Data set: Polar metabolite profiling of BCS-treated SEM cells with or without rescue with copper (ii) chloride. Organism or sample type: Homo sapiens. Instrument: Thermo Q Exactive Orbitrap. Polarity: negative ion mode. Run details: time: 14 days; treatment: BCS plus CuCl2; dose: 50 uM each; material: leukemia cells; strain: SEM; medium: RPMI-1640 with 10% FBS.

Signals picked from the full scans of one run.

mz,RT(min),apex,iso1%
87.997,4.32,5.0e6,-
138.991,4.32,3.4e6,-
205.974,4.32,2.7e6,-
255.982,4.32,2.6e6,-
398.805,4.34,2.1e6,-
232.986,4.34,2.8e6,-
325.998,4.34,2.8e6,-
188.984,4.34,2.5e6,-
229.016,4.37,2.4e6,-
395.050,4.39,3.2e6,-
258.026,4.39,2.1e6,-
140.982,4.39,1.9e7,-
135.986,4.39,1.0e7,-
258.000,4.39,7.4e6,-
173.007,4.39,3.1e6,-
156.959,4.39,3.0e6,-
184.023,4.39,2.7e6,-
153.993,4.42,1.3e7,-
139.023,4.42,4.1e6,-
164.018,4.42,2.6e6,-
259.970,4.44,4.4e6,-
212.018,4.44,2.7e6,-
395.174,4.46,6.2e6,-
394.748,4.46,3.8e6,-
188.984,4.46,2.9e6,-
257.875,4.49,6.2e6,-
170.958,4.49,2.5e6,-
260.006,4.49,2.5e6,-
168.984,4.51,1.8e7,-
153.993,4.51,1.2e7,-
398.967,4.51,5.7e6,-
138.968,4.51,3.7e6,-
198.002,4.51,3.4e6,-
214.995,4.51,2.9e6,-
243.989,4.51,2.2e6,-
307.022,4.53,2.2e6,-
139.989,4.54,3.0e7,6
173.007,4.54,2.6e6,-
219.983,4.54,2.1e6,-
352.981,4.56,2.4e6,-
258.026,4.56,2.0e6,-
122.991,4.59,6.0e7,9
823.916,4.59,2.9e6,-
88.107,4.59,2.4e6,-
152.989,4.61,2.0e8,-
110.991,4.61,7.2e7,-
394.955,4.61,2.9e7,-
107.991,4.61,8.1e6,-
197.977,4.61,5.4e6,-
260.969,4.61,3.4e6,-
140.982,4.63,2.2e7,-
398.804,4.63,2.7e6,-
139.029,4.63,2.5e6,-
258.100,4.65,3.2e6,-
124.994,4.66,1.4e7,-
260.006,4.66,2.7e6,-
198.986,4.66,2.5e6,-
335.016,4.66,2.2e6,-
394.881,4.68,3.1e6,-
217.987,4.68,1.7e7,-
243.986,4.68,3.2e6,-
94.996,4.68,2.3e6,-
176.984,4.68,2.1e6,-
185.969,4.71,7.3e6,-
138.002,4.71,5.2e6,-
87.885,4.73,1.9e7,-
123.986,4.73,3.8e6,-
164.018,4.73,2.4e6,-
352.980,4.73,2.2e6,-
154.985,4.76,1.0e7,-
87.997,4.76,5.9e6,-
112.987,4.76,5.2e6,-
202.987,4.76,2.7e6,-
246.985,4.76,2.7e6,-
88.107,4.76,2.5e6,-
153.989,4.76,2.5e6,-
258.087,4.80,5.2e6,-
212.018,4.80,3.5e6,-
140.982,4.83,2.2e7,-
395.169,4.83,6.8e6,-
260.969,4.83,4.0e6,-
184.023,4.83,3.5e6,-
255.984,4.83,2.3e6,-
257.970,4.85,2.6e7,-
216.979,4.85,1.3e7,-
164.989,4.85,4.4e6,-
199.991,4.85,3.0e6,-
795.942,4.85,2.9e6,-
259.963,4.85,2.2e6,-
258.004,4.87,9.2e6,-
199.010,4.88,2.2e7,-
229.959,4.88,1.3e7,-
203.995,4.88,1.1e7,-
258.000,4.88,8.6e6,-
214.987,4.88,4.5e6,-
138.991,4.88,4.3e6,-
258.018,4.90,4.5e6,-
257.937,4.90,2.9e6,-
307.022,4.90,2.3e6,-
394.955,4.90,3.6e7,-
351.979,4.90,2.1e7,-
153.992,4.90,1.1e7,-
395.176,4.90,7.8e6,-
257.867,4.90,6.6e6,-
259.970,4.90,5.4e6,-
124.987,4.90,3.6e6,-
170.991,4.90,3.3e6,-
153.988,4.90,2.4e6,-
305.970,4.92,6.1e6,-
235.977,4.92,3.9e6,-
88.107,4.92,2.9e6,-
82.996,4.92,2.9e6,-
353.974,4.92,2.4e6,-
87.885,4.95,2.1e7,-
140.982,4.95,2.0e7,-
394.757,4.95,7.7e6,-
154.997,4.95,2.3e6,-
391.183,4.95,2.1e6,-
226.009,4.97,4.7e6,-
110.991,4.97,7.0e7,-
303.975,4.97,5.3e7,-
257.963,4.97,1.0e7,-
193.008,4.97,9.8e6,-
87.997,4.97,7.2e6,-
256.974,4.97,6.1e6,-
255.980,4.97,3.1e6,-
200.013,4.97,2.9e6,-
398.802,4.97,2.5e6,-
257.945,4.99,4.8e6,-
197.481,5.00,6.8e6,-
228.008,5.00,2.1e6,-
162.002,5.02,7.0e6,-
205.974,5.02,3.9e6,-
229.987,5.05,2.5e8,-
260.988,5.05,4.1e7,-
245.982,5.05,1.8e7,-
201.002,5.05,7.0e6,-
306.967,5.05,4.0e6,-
138.942,5.05,2.4e6,-
395.757,5.05,2.0e6,-
261.980,5.07,2.9e7,-
394.992,5.07,1.6e7,-
258.090,5.07,1.1e7,-
204.979,5.07,1.0e7,-
201.992,5.07,9.1e6,-
398.958,5.07,8.5e6,-
395.170,5.07,7.8e6,-
140.990,5.07,2.4e6,-
255.983,5.07,2.2e6,-
184.023,5.07,2.2e6,-
82.996,5.09,2.1e6,-
197.977,5.12,5.4e6,-
202.987,5.12,3.8e6,-
153.992,5.14,9.3e6,-
175.010,5.14,6.5e6,-
301.012,5.14,4.5e6,-
174.002,5.14,4.1e6,-
352.981,5.14,2.6e6,-
395.188,5.16,5.8e6,-
258.098,5.16,4.1e6,-
352.971,5.17,1.4e7,-
244.974,5.17,1.2e7,-
228.997,5.17,4.2e6,-
398.811,5.17,2.3e6,-
350.976,5.19,1.5e8,-
139.989,5.19,3.5e7,-
230.990,5.19,3.3e7,-
213.992,5.19,1.8e7,-
164.018,5.19,3.3e6,-
257.872,5.22,1.1e7,-
147.030,5.22,7.5e6,-
87.885,5.24,2.6e7,-
231.990,5.26,3.3e7,15
200.018,5.26,3.0e7,-
205.987,5.26,2.8e7,-
177.979,5.26,4.5e6,-
184.023,5.26,3.0e6,-
391.186,5.26,2.6e6,-
398.800,5.26,2.4e6,-
257.981,5.29,3.2e9,14
275.980,5.29,6.6e7,-
123.999,5.29,8.9e6,-
308.990,5.29,8.5e6,-
153.989,5.29,4.4e6,-
225.997,5.29,4.3e6,-
246.985,5.29,3.4e6,-
198.986,5.29,3.0e6,-
262.989,5.29,2.2e6,-
304.978,5.31,8.9e6,-
138.986,5.31,4.8e8,6
197.987,5.31,3.3e8,8
232.974,5.31,3.7e7,-
172.023,5.31,1.2e7,-
155.976,5.31,3.4e6,-
205.974,5.31,2.9e6,-
229.016,5.31,2.7e6,-
394.754,5.33,8.2e6,21
169.992,5.34,3.4e8,8
196.979,5.34,4.5e7,-
257.996,5.34,2.5e7,-
